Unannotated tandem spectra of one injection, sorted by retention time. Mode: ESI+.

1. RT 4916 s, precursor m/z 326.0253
98.984 13
223.995 27
224.979 57
233.036 5
249.974 11
266.005 16
266.986 100
267.011 20
267.992 7

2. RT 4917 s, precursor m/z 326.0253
123.038 5
132.990 9
137.018 6
174.926 6
177.042 4
183.031 6
197.085 13
221.189 5
239.165 6
245.059 16
251.008 33
253.175 8
266.133 4
266.960 100
267.994 6
269.118 6
283.223 5
285.153 7
291.237 6
308.281 11
309.289 41
310.332 5

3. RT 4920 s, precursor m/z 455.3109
209.060 13
267.118 16
269.027 15
273.216 9
297.245 10
315.187 27
323.201 8
325.292 14
329.210 28
339.277 9
359.152 18
367.310 30
370.116 23
371.120 17
373.027 49
381.258 21
395.280 63
396.177 15
397.261 29
419.311 19
437.357 100
438.381 30

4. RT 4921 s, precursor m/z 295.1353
123.037 9
137.099 7
163.179 5
177.192 8
179.092 13
181.106 7
183.222 4
195.058 4
207.126 10
221.146 8
231.212 5
233.242 4
235.169 27
237.157 30
249.234 15
251.175 7
253.191 13
259.254 9
267.181 5
276.337 7
277.149 100
278.156 19

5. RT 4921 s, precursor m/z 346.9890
104.992 100
107.118 13
123.080 24
152.894 15
161.019 19
184.986 16
241.019 14
285.172 14
286.984 30
319.301 16
329.225 15

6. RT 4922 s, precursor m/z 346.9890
135.022 5
151.063 7
161.053 6
187.002 13
190.160 5
193.150 5
203.108 8
248.898 6
264.965 7
283.252 6
287.246 30
289.108 14
291.267 8
301.280 5
302.133 7
303.216 7
304.965 12
306.079 6
319.384 13
328.292 15
329.284 100
330.299 14

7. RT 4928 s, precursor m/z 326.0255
222.993 6
223.978 14
224.979 71
266.006 38
266.989 100

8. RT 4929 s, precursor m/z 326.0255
109.056 5
181.081 4
193.094 5
207.186 5
237.158 6
240.914 5
252.123 4
265.141 20
265.962 100
267.045 27
268.158 8
282.173 5
283.208 6
284.080 4
289.293 8
290.282 6
291.233 6
307.183 37
308.187 53
309.127 14

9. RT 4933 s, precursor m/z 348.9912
153.134 6
163.038 7
177.141 7
195.104 7
205.040 7
256.068 5
261.182 12
263.876 6
267.059 19
275.183 6
287.147 6
289.183 23
291.149 18
303.239 15
305.232 16
307.148 16
313.283 10
321.231 10
330.296 9
331.227 100
332.219 16
340.402 6

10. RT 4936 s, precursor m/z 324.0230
137.026 6
179.035 12
180.061 11
181.059 9
183.139 6
184.133 6
235.181 6
237.259 7
239.046 13
263.228 19
264.037 44
265.111 34
266.148 17
277.165 7
278.144 9
279.205 7
282.054 7
288.154 7
295.330 6
305.238 80
306.202 100
307.183 27

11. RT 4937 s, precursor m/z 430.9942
98.984 100
104.992 33
208.953 17
210.949 10
311.294 66
312.298 10
316.926 4
343.016 6

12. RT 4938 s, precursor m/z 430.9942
104.990 19
208.979 11
237.090 30
269.130 9
311.309 100
312.295 29
318.952 59
320.893 92
342.102 8
343.081 24
346.155 14
349.047 37
370.227 11
371.144 42
373.214 16
385.193 10
387.307 14
389.102 9
395.302 10
412.321 28
413.310 69
414.380 18

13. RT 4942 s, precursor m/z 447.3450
85.049 27
99.046 25
141.073 92
148.967 10
289.126 100
307.200 37
429.430 7

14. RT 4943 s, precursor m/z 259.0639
90.059 7
155.010 7
156.941 51
159.118 6
175.158 6
177.034 9
185.059 6
189.113 7
199.097 26
200.098 12
200.997 22
202.115 6
213.128 11
215.140 16
216.073 16
217.059 100
217.903 5
223.284 11
240.236 13
241.115 88
242.155 10
249.919 6

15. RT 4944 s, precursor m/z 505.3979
347.271 5
375.414 6
389.214 5
417.253 5
419.727 5
422.936 8
423.799 5
431.449 9
445.276 34
446.279 12
447.320 24
448.186 5
459.376 8
460.729 5
461.488 5
462.455 5
469.504 8
486.407 5
487.441 100
488.337 33
496.868 27
497.486 5

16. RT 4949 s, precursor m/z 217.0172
111.094 6
114.019 4
115.013 12
129.049 5
154.996 41
157.045 100
157.983 12
173.079 45
176.125 5
181.106 7
189.208 12
198.182 13
199.087 56

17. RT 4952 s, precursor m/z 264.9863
95.061 5
109.125 5
123.057 6
135.022 4
149.093 6
151.154 7
163.086 8
165.123 5
177.141 8
181.028 5
191.155 5
204.103 4
205.067 8
207.129 14
219.232 11
221.178 5
223.087 7
246.204 14
247.203 100
248.190 5

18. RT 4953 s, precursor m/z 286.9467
104.992 100
177.067 14

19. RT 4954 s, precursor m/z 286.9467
104.939 100
177.154 8
204.940 25
213.198 5
226.145 8
227.252 13
229.021 16
241.288 5
244.134 6
245.130 8
259.265 6
268.259 17
269.272 36
270.245 10

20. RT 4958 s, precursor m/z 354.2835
103.018 100
175.021 51
294.184 7
336.205 25
337.241 22
354.288 6

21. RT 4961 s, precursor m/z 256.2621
175.158 8
184.212 6
196.141 28
197.130 5
198.138 8
210.158 10
212.268 5
213.137 5
214.207 13
221.236 11
238.227 100
239.117 50
240.097 6

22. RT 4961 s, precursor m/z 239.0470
116.968 39
117.971 18
138.000 28
162.000 15
179.027 46
180.995 20
182.154 8
195.036 45
196.040 100
197.041 45

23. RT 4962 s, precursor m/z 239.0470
132.978 7
178.127 5
178.994 100
181.021 4
182.172 12
193.141 6
194.998 44
196.020 94
196.993 47
220.274 6
221.143 50
222.190 11

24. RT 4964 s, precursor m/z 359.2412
177.120 20
179.090 15
213.140 12
229.122 9
255.132 9
260.991 9
262.952 14
271.191 21
277.196 10
285.141 14
287.171 11
299.236 35
300.222 12
301.134 37
302.249 7
317.054 30
318.231 9
323.272 9
327.129 11
338.651 7
341.261 100
342.191 33

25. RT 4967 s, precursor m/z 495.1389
259.064 100
383.141 10
439.202 41

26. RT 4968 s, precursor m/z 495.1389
259.076 100
383.164 6
413.095 8
434.826 6
435.457 9
439.283 90
476.525 8
477.440 23
478.514 4

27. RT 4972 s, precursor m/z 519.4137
195.075 5
348.917 5
357.273 7
379.041 6
431.408 9
434.004 10
435.147 12
437.136 11
443.421 6
445.332 8
456.939 6
459.214 34
460.239 6
461.247 25
462.353 6
473.524 8
475.456 12
477.326 8
483.461 8
501.450 100
502.418 22
503.368 5

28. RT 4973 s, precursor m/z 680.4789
309.290 8
489.373 9
522.733 8
523.581 10
568.467 15
575.092 9
595.277 31
596.221 19
598.101 11
599.289 10
603.506 9
608.561 12
620.528 38
621.553 25
622.486 21
623.160 27
624.458 62
637.349 12
644.800 12
645.583 10
662.668 100
663.527 97

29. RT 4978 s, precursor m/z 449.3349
97.100 28
98.082 28
104.992 31
146.140 29
149.023 50
153.088 24
179.027 100
207.957 29
217.025 25
224.978 41
244.259 26
245.929 25
266.989 72
367.179 42
389.232 26
391.236 30
431.302 28

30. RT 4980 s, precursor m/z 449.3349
85.116 10
99.104 7
141.103 25
142.101 13
287.164 6
289.152 13
290.180 19
291.218 25
308.246 12
309.278 10
364.136 6
365.076 8
367.126 17
375.234 9
387.376 6
389.218 44
390.383 6
391.242 24
405.368 6
413.370 8
431.370 100
432.369 14

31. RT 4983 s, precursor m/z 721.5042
184.073 100
293.985 4
348.787 5
400.997 9
648.493 4

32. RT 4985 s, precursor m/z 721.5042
184.039 51
469.293 15
485.304 16
533.462 20
539.756 16
577.240 14
597.592 18
615.500 23
623.668 17
633.588 16
636.215 25
637.236 19
660.834 22
661.487 73
662.394 46
663.486 45
677.488 28
678.750 18
685.658 15
702.746 44
703.703 100
704.593 31

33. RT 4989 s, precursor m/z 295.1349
122.982 8
137.071 5
149.066 6
151.110 5
177.183 5
179.064 13
180.991 7
207.088 8
209.164 5
221.134 6
234.131 6
235.132 27
237.127 32
239.207 5
249.208 12
251.075 5
253.214 9
259.243 8
267.196 5
276.289 9
277.167 100
278.196 16

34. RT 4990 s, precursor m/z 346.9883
109.137 7
123.108 8
149.143 7
165.175 8
177.052 11
179.086 8
187.039 19
203.180 16
209.005 7
241.117 8
259.193 11
262.111 15
264.996 29
273.206 9
287.142 39
289.205 33
291.221 8
301.366 26
304.251 7
305.217 11
329.246 100
330.274 27

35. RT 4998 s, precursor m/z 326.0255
223.978 8
224.979 35
266.006 42
266.989 100

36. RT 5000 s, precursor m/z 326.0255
137.113 4
193.076 5
237.226 5
238.155 4
263.201 6
265.145 12
265.994 100
267.091 31
268.238 6
290.258 10
307.244 30
308.286 52
309.205 10

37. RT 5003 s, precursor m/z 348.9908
136.915 6
149.104 9
186.864 13
205.093 7
209.202 7
233.287 8
235.247 9
247.086 7
261.209 18
265.024 7
267.066 25
271.077 6
288.185 6
289.091 59
291.198 28
303.266 9
307.167 17
313.362 17
330.285 32
331.212 100
332.049 17
340.281 9

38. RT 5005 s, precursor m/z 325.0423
181.032 5
193.163 7
197.165 4
219.139 4
223.155 5
242.941 9
251.181 8
264.235 12
265.040 100
266.017 14
267.098 21
279.168 11
282.264 5
283.249 8
289.198 13
306.233 17
307.224 85
308.372 5

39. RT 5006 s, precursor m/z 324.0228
222.976 39
239.000 5
264.003 38
264.987 100

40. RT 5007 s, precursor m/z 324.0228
179.107 19
180.083 17
209.200 8
235.276 11
239.076 25
262.229 6
263.243 27
264.096 70
265.085 40
266.013 21
267.192 11
277.338 7
278.343 7
279.117 10
281.205 8
282.288 20
287.284 8
288.210 7
289.248 10
305.336 81
306.205 100
307.218 21

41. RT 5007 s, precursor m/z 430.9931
98.984 100
104.992 71
208.953 44
210.950 22
227.045 4
311.294 68
312.297 13
316.924 4
320.918 8
342.019 5
343.014 10
361.029 4

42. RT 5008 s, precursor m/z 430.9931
104.994 13
208.995 14
237.132 24
259.198 9
299.353 9
312.384 24
319.017 78
320.995 100
343.182 32
346.186 17
349.079 43
371.268 37
372.321 15
373.241 47
385.392 13
387.341 13
388.156 12
389.258 12
395.294 15
412.365 28
413.337 100
414.222 14

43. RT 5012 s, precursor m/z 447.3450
85.033 30
99.029 26
140.999 100
148.910 12
289.110 99
307.152 44
429.346 9

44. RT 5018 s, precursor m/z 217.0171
115.130 7
155.124 30
156.200 4
157.061 100
158.101 10
161.095 7
173.143 41
174.074 7
175.128 12
175.977 7
189.208 4
199.115 56
200.032 6

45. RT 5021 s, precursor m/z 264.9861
81.018 4
104.948 5
111.061 5
124.955 5
135.114 6
137.022 7
149.001 8
151.072 7
165.055 5
177.083 5
181.092 4
204.223 10
205.139 14
206.997 8
209.103 5
219.186 6
223.052 9
229.145 8
237.256 8
246.165 16
247.164 100
248.070 7

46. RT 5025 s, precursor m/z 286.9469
104.977 100
177.171 6
204.977 12
227.093 13
228.905 11
243.194 4
244.094 6
245.115 9
268.331 15
269.249 31
270.231 6

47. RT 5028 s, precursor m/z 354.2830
102.992 100
175.055 45
294.267 5
336.279 19
337.241 23

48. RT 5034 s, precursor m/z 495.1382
259.065 100
383.140 9
439.203 37

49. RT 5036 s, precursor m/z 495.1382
258.995 100
413.186 6
435.328 9
437.247 4
439.190 80
476.469 9
477.397 17

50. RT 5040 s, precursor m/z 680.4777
309.340 10
437.488 7
469.529 7
498.661 7
517.250 8
548.690 7
595.422 24
596.445 7
598.343 9
599.448 7
603.650 8
606.431 12
620.545 50
621.556 21
622.783 38
624.542 36
636.540 7
637.568 10
644.813 8
662.618 100
663.570 63
664.792 12

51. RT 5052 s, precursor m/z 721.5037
104.015 4
118.981 5
121.999 5
184.073 100
185.077 9
207.960 7
400.996 10
416.413 5
425.298 4
427.911 5
551.301 5
703.564 5

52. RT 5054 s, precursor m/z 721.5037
184.015 35
464.687 11
469.345 12
507.416 11
537.507 9
539.396 15
575.616 10
597.489 12
605.218 11
633.471 14
636.397 17
638.897 14
639.600 18
661.254 73
662.312 13
663.347 36
677.606 18
685.554 23
691.068 13
702.650 31
703.626 100
704.401 37

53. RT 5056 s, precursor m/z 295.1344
122.957 7
137.016 5
177.067 5
178.975 16
207.158 8
209.159 4
221.168 6
234.192 5
235.050 23
236.999 35
249.218 8
253.129 10
259.110 10
276.091 8
277.135 100
278.166 17

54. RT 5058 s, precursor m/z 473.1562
103.075 12
104.992 15
116.968 24
181.083 8
195.036 100
195.098 4
217.018 5
237.083 17
267.116 4
271.145 4
296.942 14
305.094 13
319.110 7
320.969 6
361.156 61
363.173 5
417.219 71

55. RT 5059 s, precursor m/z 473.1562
195.025 8
237.007 100
388.107 6
391.073 6
399.292 5
412.678 6
413.353 12
415.173 11
417.225 65
454.395 9
455.357 29
456.358 10

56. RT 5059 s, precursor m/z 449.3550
104.993 4
115.968 2
123.116 4
143.879 3
145.186 3
149.023 5
165.167 3
165.940 3
179.026 9
185.920 3
217.245 3
227.040 3
268.980 3
275.172 3
349.716 3
375.219 4
389.234 5
400.483 3
418.151 3
431.398 4
449.359 100

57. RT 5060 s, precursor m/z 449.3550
85.019 18
141.048 20
142.132 19
288.223 7
289.280 11
290.151 25
291.152 24
307.297 7
309.251 13
361.441 10
365.164 12
367.101 20
375.332 8
389.249 47
390.051 8
391.113 36
392.322 10
405.228 8
413.432 7
430.762 9
431.428 100
432.312 17

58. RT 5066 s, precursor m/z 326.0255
98.984 15
153.070 10
215.026 4
223.995 36
224.979 100
233.036 16
249.974 12
251.047 8
266.005 11
266.987 86
267.012 12
267.993 6

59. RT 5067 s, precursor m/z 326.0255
122.885 4
132.957 7
137.046 5
174.998 5
181.074 4
182.994 5
195.152 4
196.964 19
239.040 6
244.989 15
250.938 40
253.238 9
266.296 10
267.036 100
269.047 10
281.218 4
285.150 5
291.159 9
308.194 15
309.170 35
310.226 7

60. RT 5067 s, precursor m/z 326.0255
223.978 7
224.979 34
266.006 42
266.989 100

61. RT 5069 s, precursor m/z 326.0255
181.028 5
193.095 5
237.229 9
239.210 4
263.107 7
265.116 11
266.030 100
267.125 24
268.056 9
280.266 4
284.266 5
290.321 5
298.348 4
307.275 32
308.271 54
309.300 21

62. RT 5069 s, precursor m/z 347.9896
93.884 17
104.992 84
121.103 16
123.081 18
149.132 19
177.170 14
184.986 100
205.947 20
207.962 24
243.179 19
262.212 17
267.104 16
288.982 66
304.101 17
331.258 34

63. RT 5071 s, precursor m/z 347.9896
165.085 4
187.068 6
205.040 4
211.086 4
229.224 4
259.788 6
261.226 17
267.086 20
275.148 8
289.206 27
290.346 6
291.231 15
305.159 9
307.209 6
313.207 13
330.242 15
331.228 100
332.158 10
340.420 9

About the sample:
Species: Homo sapiens
MS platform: LTQ Orbitrap Velos
Study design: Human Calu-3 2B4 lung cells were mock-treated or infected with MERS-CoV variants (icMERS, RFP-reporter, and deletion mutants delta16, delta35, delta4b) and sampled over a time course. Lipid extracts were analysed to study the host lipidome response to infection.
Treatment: MERS-CoV delta4b mutant infection
Material: Calu-3 2B4 cells
Time: 3 hours
Method: lipidomics, positive mode
Dataset: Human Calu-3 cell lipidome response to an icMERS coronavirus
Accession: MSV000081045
